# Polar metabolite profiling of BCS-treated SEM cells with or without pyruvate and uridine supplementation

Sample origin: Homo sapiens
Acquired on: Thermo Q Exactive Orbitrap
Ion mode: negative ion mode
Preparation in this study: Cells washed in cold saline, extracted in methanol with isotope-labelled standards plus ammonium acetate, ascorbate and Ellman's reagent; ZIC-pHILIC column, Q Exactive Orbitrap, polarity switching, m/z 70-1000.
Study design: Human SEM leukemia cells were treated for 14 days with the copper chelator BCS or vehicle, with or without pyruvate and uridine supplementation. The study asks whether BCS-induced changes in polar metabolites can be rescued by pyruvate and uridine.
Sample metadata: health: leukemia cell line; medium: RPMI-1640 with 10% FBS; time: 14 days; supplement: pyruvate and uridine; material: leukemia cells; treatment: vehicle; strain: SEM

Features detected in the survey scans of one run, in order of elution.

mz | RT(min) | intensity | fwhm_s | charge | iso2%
600.817 | 18.20 | 1.9e5 | 6 | - | -
228.916 | 18.20 | 1.6e5 | 15 | - | -
189.008 | 18.20 | 1.0e5 | 18 | - | -
122.024 | 18.20 | 1.0e5 | 7 | - | -
335.060 | 18.20 | 9.9e4 | 14 | - | -
458.909 | 18.20 | 9.3e4 | 8 | - | -
312.939 | 18.20 | 6.7e4 | 4 | - | -
661.775 | 18.22 | 6.4e4 | 6 | - | -
162.953 | 18.23 | 3.1e5 | 10 | - | -
803.072 | 18.23 | 2.6e5 | 18 | - | -
127.003 | 18.23 | 1.4e5 | 7 | - | -
372.894 | 18.23 | 1.3e5 | 35 | - | -
84.991 | 18.23 | 1.3e5 | 13 | - | -
154.947 | 18.23 | 1.1e5 | 6 | - | -
454.851 | 18.23 | 8.3e4 | 4 | - | -
350.929 | 18.23 | 6.7e4 | 9 | - | -
313.918 | 18.25 | 1.1e5 | 11 | - | -
122.972 | 18.28 | 2.4e5 | 16 | - | -
71.014 | 18.28 | 1.2e5 | 10 | - | -
138.999 | 18.28 | 1.2e5 | 16 | - | -
540.819 | 18.28 | 6.5e4 | 13 | - | -
122.963 | 18.30 | 1.6e5 | 7 | - | -
306.922 | 18.30 | 1.5e5 | 39 | - | -
123.003 | 18.30 | 1.1e5 | 19 | - | -
966.016 | 18.30 | 9.2e4 | 6 | - | -
146.025 | 18.33 | 7.7e4 | 10 | - | -
162.970 | 18.38 | 9.0e4 | 10 | - | -
355.873 | 18.40 | 3.2e5 | 9 | 1 | -
640.782 | 18.40 | 1.6e5 | 8 | - | -
746.746 | 18.40 | 1.4e5 | 9 | - | -
905.695 | 18.40 | 1.1e5 | 7 | - | -
865.377 | 18.40 | 9.7e4 | 6 | - | -
200.957 | 18.40 | 9.5e4 | 16 | - | -
668.764 | 18.40 | 8.5e4 | 10 | - | -
156.943 | 18.40 | 6.8e4 | 17 | - | -
408.855 | 18.42 | 3.3e5 | 10 | 1 | -
620.786 | 18.42 | 1.2e5 | 9 | - | -
138.941 | 18.43 | 8.3e5 | 6 | - | -
375.869 | 18.43 | 2.7e5 | 9 | - | -
673.769 | 18.43 | 1.6e5 | 7 | 1 | -
799.730 | 18.43 | 1.1e5 | 7 | - | -
852.714 | 18.43 | 9.6e4 | 6 | - | -
779.734 | 18.43 | 9.4e4 | 7 | - | -
832.715 | 18.43 | 7.6e4 | 6 | - | -
162.906 | 18.43 | 7.2e4 | 8 | - | -
693.765 | 18.45 | 1.3e5 | 6 | - | -
522.805 | 18.45 | 4.4e5 | 11 | - | -
628.773 | 18.45 | 3.0e5 | 10 | 1 | 14
840.705 | 18.45 | 2.5e5 | 9 | - | -
734.737 | 18.45 | 2.0e5 | 9 | - | -
946.670 | 18.45 | 1.5e5 | 9 | - | -
567.802 | 18.45 | 1.0e5 | 8 | - | -
284.898 | 18.45 | 9.9e4 | 10 | - | -
288.895 | 18.45 | 9.0e4 | 14 | - | -
392.881 | 18.45 | 7.7e4 | 9 | - | -
701.751 | 18.45 | 7.2e4 | 6 | - | -
456.834 | 18.47 | 6.9e5 | 11 | 1 | -
562.800 | 18.47 | 2.7e5 | 11 | - | -
648.769 | 18.47 | 9.0e4 | 5 | - | -
416.842 | 18.48 | 1.3e6 | 10 | 1 | 6
312.875 | 18.48 | 1.7e5 | 11 | - | -
286.916 | 18.48 | 1.2e5 | 11 | - | -
681.756 | 18.48 | 1.1e5 | 5 | 1 | -
856.678 | 18.48 | 9.6e4 | 8 | - | -
962.643 | 18.48 | 7.5e4 | 6 | - | -
644.746 | 18.50 | 1.5e5 | 6 | 1 | 13
578.773 | 18.50 | 1.3e5 | 8 | - | -
750.714 | 18.50 | 1.2e5 | 6 | - | -
180.932 | 18.50 | 1.1e5 | 14 | - | -
326.909 | 18.50 | 1.1e5 | 11 | - | -
363.860 | 18.50 | 9.5e4 | 8 | - | -
424.829 | 18.52 | 1.2e5 | 6 | 1 | -
311.881 | 18.52 | 8.4e4 | 9 | - | -
178.934 | 18.53 | 1.5e6 | 14 | - | -
432.816 | 18.53 | 5.7e5 | 8 | 1 | 15
472.808 | 18.53 | 3.7e5 | 8 | 1 | 13
538.779 | 18.53 | 2.2e5 | 8 | - | -
660.720 | 18.53 | 1.1e5 | 6 | 1 | -
220.944 | 18.53 | 1.0e5 | 13 | - | -
112.988 | 18.53 | 8.5e4 | 18 | - | -
766.687 | 18.53 | 7.7e4 | 6 | - | -
872.652 | 18.53 | 7.4e4 | 6 | - | -
366.844 | 18.55 | 7.2e5 | 9 | 1 | 15
326.852 | 18.55 | 1.2e6 | 10 | 1 | 13
488.782 | 18.55 | 2.0e5 | 8 | 1 | 26
554.755 | 18.55 | 1.7e5 | 6 | - | -
180.952 | 18.55 | 1.0e5 | 15 | - | -
594.747 | 18.55 | 9.7e4 | 7 | - | -
782.661 | 18.55 | 6.5e4 | 6 | - | -
676.696 | 18.57 | 7.1e4 | 8 | 1 | -
182.931 | 18.58 | 1.4e6 | 18 | 1 | 6
448.789 | 18.58 | 3.7e5 | 9 | 1 | 21
156.952 | 18.58 | 1.4e5 | 18 | - | -
384.816 | 18.58 | 1.0e5 | 9 | - | -
692.670 | 18.58 | 6.6e4 | 6 | 1 | -
382.818 | 18.60 | 5.1e5 | 9 | - | -
504.756 | 18.60 | 1.6e5 | 9 | - | -
570.729 | 18.60 | 1.4e5 | 8 | - | -
121.029 | 18.60 | 4.8e5 | 12 | - | -
200.942 | 18.60 | 1.4e5 | 17 | - | -
